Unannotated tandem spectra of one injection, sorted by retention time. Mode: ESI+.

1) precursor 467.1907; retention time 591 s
[93.0704, 12];[105.0703, 15];[119.0858, 9];[131.0856, 11];[135.0806, 8];[145.1013, 7];[147.0805, 8];[157.1014, 8];[161.0964, 8];[179.1065, 9];[239.1062, 8];[297.1114, 9];[303.3365, 17];[467.1886, 100]

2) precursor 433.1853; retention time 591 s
[239.1063, 6];[253.1223, 5];[267.1018, 5];[281.1174, 5];[295.1336, 6];[313.1066, 5];[313.1436, 5];[327.1591, 5];[341.1370, 7];[373.1256, 6];[373.1652, 7];[401.1556, 6];[415.1750, 7];[433.1839, 100]

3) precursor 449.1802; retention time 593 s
[218.8358, 4];[241.1225, 3];[243.1023, 4];[258.1345, 3];[269.1175, 3];[283.1336, 3];[297.1122, 3];[303.3412, 6];[311.1279, 4];[329.1386, 4];[357.1341, 3];[389.1601, 5];[417.1545, 8];[449.1786, 100]

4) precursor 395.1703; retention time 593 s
[215.1069, 11];[243.1016, 11];[275.1432, 11];[289.1225, 12];[307.0962, 10];[307.1334, 15];[321.1119, 12];[321.1501, 15];[335.1287, 27];[335.1659, 25];[349.1426, 10];[367.1523, 14];[377.2081, 12];[395.1668, 100]

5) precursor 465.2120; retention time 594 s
[123.0808, 6];[187.0755, 6];[219.0651, 6];[245.1170, 6];[253.1224, 7];[255.1008, 6];[267.1009, 6];[269.1172, 6];[303.3429, 9];[309.1127, 7];[327.1227, 6];[433.1523, 7];[433.1823, 6];[465.2094, 100]

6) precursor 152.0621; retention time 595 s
[100.0734, 1];[108.0890, 2];[110.0688, 2];[140.9840, 1];[152.0621, 100]

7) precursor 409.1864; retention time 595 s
[173.0962, 11];[215.1069, 11];[275.1430, 11];[289.1223, 14];[303.3426, 16];[317.1013, 10];[335.1276, 14];[335.1633, 11];[349.1453, 22];[349.1805, 13];[377.2075, 18];[381.1689, 11];[391.2659, 10];[409.1835, 100]

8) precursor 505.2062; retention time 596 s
[107.0860, 3];[123.0807, 4];[161.0593, 3];[165.0911, 3];[303.3327, 4];[307.1322, 3];[339.1222, 4];[427.1768, 4];[445.1489, 4];[445.1849, 3];[473.1436, 3];[473.1817, 7];[487.1945, 5];[505.2044, 100]

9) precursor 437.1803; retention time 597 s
[95.0497, 3];[107.0859, 3];[229.0859, 4];[229.1230, 3];[243.1016, 3];[257.1175, 4];[271.0961, 4];[303.3477, 4];[317.1372, 4];[317.1548, 4];[331.1166, 3];[377.1383, 3];[405.1516, 8];[437.1778, 100]

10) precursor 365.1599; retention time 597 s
[217.0860, 8];[227.1068, 9];[231.1016, 9];[245.1173, 10];[273.1121, 12];[277.1223, 10];[287.1276, 8];[291.1222, 8];[291.1382, 8];[305.1174, 13];[305.1380, 15];[305.1541, 14];[333.1326, 10];[365.1576, 100]

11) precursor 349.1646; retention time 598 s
[201.0912, 11];[215.1070, 10];[229.0863, 13];[229.1228, 11];[243.1021, 9];[257.1176, 10];[271.1334, 11];[275.1263, 10];[289.1053, 17];[289.1219, 10];[289.1419, 18];[317.1004, 10];[317.1356, 13];[349.1619, 100]

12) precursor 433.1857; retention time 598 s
[247.1450, 5];[253.1224, 5];[267.1014, 4];[299.1280, 5];[303.3446, 4];[313.1074, 5];[323.1269, 4];[341.1377, 4];[355.1539, 4];[373.1245, 4];[373.1624, 5];[401.1590, 7];[415.1743, 5];[433.1838, 100]

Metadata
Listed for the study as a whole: Synechococcus, environmental samples
Acquired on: Orbitrap QExactive HF
Preparation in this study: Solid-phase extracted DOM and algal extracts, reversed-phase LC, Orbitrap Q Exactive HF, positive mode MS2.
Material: mixture of algal extract and marine DOM
Project: DOM Interlab-LCMS 2021 - lab15
Tags: DOM, Interlab Study
